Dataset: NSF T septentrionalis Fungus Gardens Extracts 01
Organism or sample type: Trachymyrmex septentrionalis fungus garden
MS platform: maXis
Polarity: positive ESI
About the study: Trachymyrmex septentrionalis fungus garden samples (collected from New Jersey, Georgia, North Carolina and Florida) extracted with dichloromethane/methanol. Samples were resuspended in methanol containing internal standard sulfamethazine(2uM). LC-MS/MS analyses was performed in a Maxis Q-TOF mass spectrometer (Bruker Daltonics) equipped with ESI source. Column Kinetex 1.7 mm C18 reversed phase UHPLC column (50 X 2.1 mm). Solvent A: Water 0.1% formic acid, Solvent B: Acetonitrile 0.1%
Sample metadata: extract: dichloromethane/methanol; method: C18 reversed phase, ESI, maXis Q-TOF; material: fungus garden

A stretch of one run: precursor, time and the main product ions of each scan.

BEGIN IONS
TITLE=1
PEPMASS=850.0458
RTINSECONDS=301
808.0017 100
808.9995 19
809.0396 14
818.0421 14
188.0989 13
480.9360 12
523.7563 12
771.4205 12
615.3943 12
772.0563 11
672.8237 11
604.7955 10
774.3782 10
451.9483 10
END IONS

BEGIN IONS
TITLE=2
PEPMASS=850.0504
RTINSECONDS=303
808.0015 100
426.1564 12
809.0090 11
850.0513 10
496.9001 10
347.1231 10
526.3634 9
601.8314 9
767.9827 9
832.3835 9
750.8550 9
299.1297 8
425.1598 8
840.4419 8
END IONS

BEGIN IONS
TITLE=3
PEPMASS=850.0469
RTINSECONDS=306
808.0010 100
809.0088 23
606.2791 22
425.1682 20
461.0793 18
182.0763 15
313.2834 14
299.2500 13
503.0579 13
288.2428 13
235.0344 11
564.8028 11
838.5790 11
751.0553 11
END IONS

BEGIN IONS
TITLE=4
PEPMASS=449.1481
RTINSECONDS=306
337.0211 100
338.0344 19
393.0833 17
339.0568 7
382.9848 6
408.1742 6
223.1032 6
293.1006 6
342.9685 6
395.0915 6
247.1151 5
208.9557 5
340.0290 5
394.0937 5
END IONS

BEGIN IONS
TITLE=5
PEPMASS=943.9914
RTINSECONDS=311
943.9943 100
597.1802 19
219.0237 18
654.3240 18
634.9804 16
665.0013 16
320.9036 15
752.9893 14
592.9680 14
855.1982 13
703.0057 13
864.9579 13
936.4926 12
638.8337 12
END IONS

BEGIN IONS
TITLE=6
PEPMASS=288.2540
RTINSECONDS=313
228.2305 100
268.2029 15
229.2349 10
190.1564 8
263.1143 6
222.0623 5
END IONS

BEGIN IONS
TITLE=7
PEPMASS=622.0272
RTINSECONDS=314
622.0226 100
540.0093 21
403.9714 16
471.6769 13
388.1410 12
347.1838 11
330.8481 11
345.9687 11
284.8951 11
446.0585 11
412.9916 10
451.8902 10
560.1082 10
570.3093 10
END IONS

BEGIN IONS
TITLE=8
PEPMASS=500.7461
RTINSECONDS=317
337.1802 100
472.6902 97
240.2281 93
290.9142 84
325.0028 78
260.8860 74
209.0229 71
207.9912 71
460.2924 69
443.1299 68
484.0857 66
401.1484 65
357.0564 60
328.9000 58
END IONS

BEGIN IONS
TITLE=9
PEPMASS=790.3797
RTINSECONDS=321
409.1585 100
387.1799 70
267.1220 41
388.1857 19
268.1262 8
281.1001 7
655.8689 5
233.0851 5
410.1656 4
349.1973 4
END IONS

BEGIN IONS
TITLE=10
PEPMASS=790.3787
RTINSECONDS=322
387.1820 100
409.1663 81
267.1220 62
388.1847 17
389.1913 11
268.1284 7
561.9018 7
557.6452 6
224.9347 6
369.1574 6
505.0950 6
527.9546 5
435.1584 5
496.0953 5
END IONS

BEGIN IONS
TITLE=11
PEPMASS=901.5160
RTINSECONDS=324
325.2725 100
326.2747 23
468.9184 15
697.4197 13
651.8057 13
739.7850 12
327.2751 11
381.1621 11
638.0091 10
230.9474 10
497.2831 10
517.9261 10
630.9312 10
786.3080 10
END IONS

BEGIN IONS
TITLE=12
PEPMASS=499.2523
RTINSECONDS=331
499.2516 100
339.1776 13
313.8940 11
382.0717 9
466.2141 8
270.8512 7
438.9558 7
348.9774 7
206.9588 7
464.2821 7
477.9639 6
388.9939 6
489.8902 6
382.0537 6
END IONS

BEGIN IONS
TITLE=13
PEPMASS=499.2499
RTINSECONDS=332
499.2541 100
265.2560 11
398.9210 10
357.0475 8
423.2457 8
249.0304 8
268.9867 8
439.1145 8
312.9618 7
386.9424 7
367.1720 6
490.2077 6
388.2187 6
364.8449 6
END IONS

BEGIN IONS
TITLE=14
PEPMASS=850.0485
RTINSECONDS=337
807.9988 100
809.0103 24
299.2526 15
644.9871 11
730.3474 11
591.6194 10
528.9187 10
461.3113 9
525.1578 9
319.0998 9
380.7852 8
424.9469 8
254.0438 8
505.0179 8
END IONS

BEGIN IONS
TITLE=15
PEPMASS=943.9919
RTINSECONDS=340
943.9948 100
197.9882 17
600.4905 14
698.9592 13
682.6310 13
592.2680 12
741.7581 12
924.9030 11
296.9546 11
437.1765 11
702.7926 11
337.1495 10
768.8671 10
433.2633 10
END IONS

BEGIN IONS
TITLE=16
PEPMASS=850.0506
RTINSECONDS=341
808.0159 100
735.5245 25
523.4673 23
299.2578 23
809.0154 21
250.8034 20
658.4250 19
378.9717 17
547.5992 17
669.0883 17
297.0910 16
572.7547 15
607.0379 15
615.3026 15
END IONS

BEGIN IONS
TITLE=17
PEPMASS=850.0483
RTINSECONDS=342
807.9936 100
299.2562 33
674.7470 20
234.0682 16
488.7357 16
468.8846 15
696.2065 15
809.0561 15
827.5070 15
809.0004 15
450.4668 11
273.1539 11
584.6847 11
692.0791 10
END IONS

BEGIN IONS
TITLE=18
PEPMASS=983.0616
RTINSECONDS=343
922.0034 100
409.1741 35
923.0090 32
586.9655 18
698.1643 17
629.1123 17
599.9943 16
725.5706 15
668.7559 14
382.9630 14
903.6803 13
714.2788 13
538.1139 13
852.6653 13
END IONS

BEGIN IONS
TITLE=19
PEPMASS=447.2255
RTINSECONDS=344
331.1300 100
175.0147 51
334.2268 18
344.9516 17
332.1370 16
335.1376 16
330.8173 15
217.0247 15
175.1539 14
227.1063 13
281.0116 13
368.3541 13
445.2811 13
175.0403 13
END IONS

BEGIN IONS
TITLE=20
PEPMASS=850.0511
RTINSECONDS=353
807.9969 100
437.1907 41
438.1967 24
809.0010 17
291.0106 15
299.2536 14
331.1436 12
522.0242 11
441.2197 10
240.2289 9
512.1272 9
582.3831 9
564.3228 9
601.7676 9
END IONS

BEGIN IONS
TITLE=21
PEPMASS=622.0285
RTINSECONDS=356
622.0309 100
563.2623 19
523.4717 17
326.8269 14
222.9635 14
562.2546 13
375.1390 13
543.8877 12
502.2331 12
501.2006 11
398.9262 11
557.0167 11
594.9919 11
437.1900 11
END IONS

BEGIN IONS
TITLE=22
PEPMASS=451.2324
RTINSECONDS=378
451.2273 100
324.2074 41
350.1843 39
268.1083 31
369.7768 13
268.1587 11
309.3051 9
242.1202 9
216.9266 9
242.9624 9
259.0569 8
351.1984 8
303.1224 8
231.1508 8
END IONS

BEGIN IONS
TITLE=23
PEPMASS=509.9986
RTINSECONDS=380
234.1294 100
461.2798 87
266.0684 83
350.1821 83
306.7715 82
508.2031 76
358.9425 74
490.4777 73
421.7525 71
324.2050 65
336.7598 65
275.1963 60
493.0695 55
186.8263 54
END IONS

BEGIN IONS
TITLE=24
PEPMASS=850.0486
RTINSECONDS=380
807.9979 100
577.1897 12
808.9902 12
506.2861 12
488.0294 11
615.1664 10
516.1262 10
348.1761 10
523.4770 10
281.2216 9
324.1835 9
618.9941 9
695.0593 9
203.0465 8
END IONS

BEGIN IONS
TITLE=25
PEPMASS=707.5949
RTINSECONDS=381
564.5032 100
411.3250 47
563.4995 46
656.6885 43
707.5910 38
429.3231 25
422.2099 24
233.2263 18
430.3297 18
397.1936 18
556.9184 17
431.0038 16
669.0619 16
394.2980 14
END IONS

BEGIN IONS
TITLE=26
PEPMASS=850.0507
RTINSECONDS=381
807.9985 100
809.0037 38
299.2619 30
581.0526 13
675.9960 12
274.8177 12
241.1538 11
638.0977 11
670.4486 11
328.9614 10
683.9653 10
655.9611 9
286.8303 9
414.1956 9
END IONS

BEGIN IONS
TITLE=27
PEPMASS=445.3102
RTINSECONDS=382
445.3157 100
362.1841 16
244.1165 13
248.9438 12
337.1005 11
363.1963 10
413.2062 9
243.0244 8
347.2095 7
345.1509 4
END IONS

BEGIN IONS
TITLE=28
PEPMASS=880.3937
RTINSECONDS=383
880.3865 100
820.3739 17
611.1047 14
705.0516 14
460.2286 14
637.2684 13
570.1971 13
417.9538 12
545.0959 12
318.2171 11
411.2982 11
760.3605 11
425.2225 11
188.9658 11
END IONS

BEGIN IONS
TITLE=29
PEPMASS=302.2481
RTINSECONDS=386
302.2449 100
220.1690 66
204.1476 14
205.1440 14
192.1765 11
221.1710 6
274.2573 6
297.0792 5
246.1896 5
245.2277 5
300.3126 5
212.2322 4
226.9384 4
247.1927 4
END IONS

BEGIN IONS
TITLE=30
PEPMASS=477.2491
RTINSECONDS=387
477.2496 100
397.1928 31
308.1448 19
274.0528 17
444.2088 16
350.9276 15
202.1020 13
378.1160 13
269.1259 11
253.0438 11
459.2026 10
417.2696 10
192.0822 10
379.1678 10
END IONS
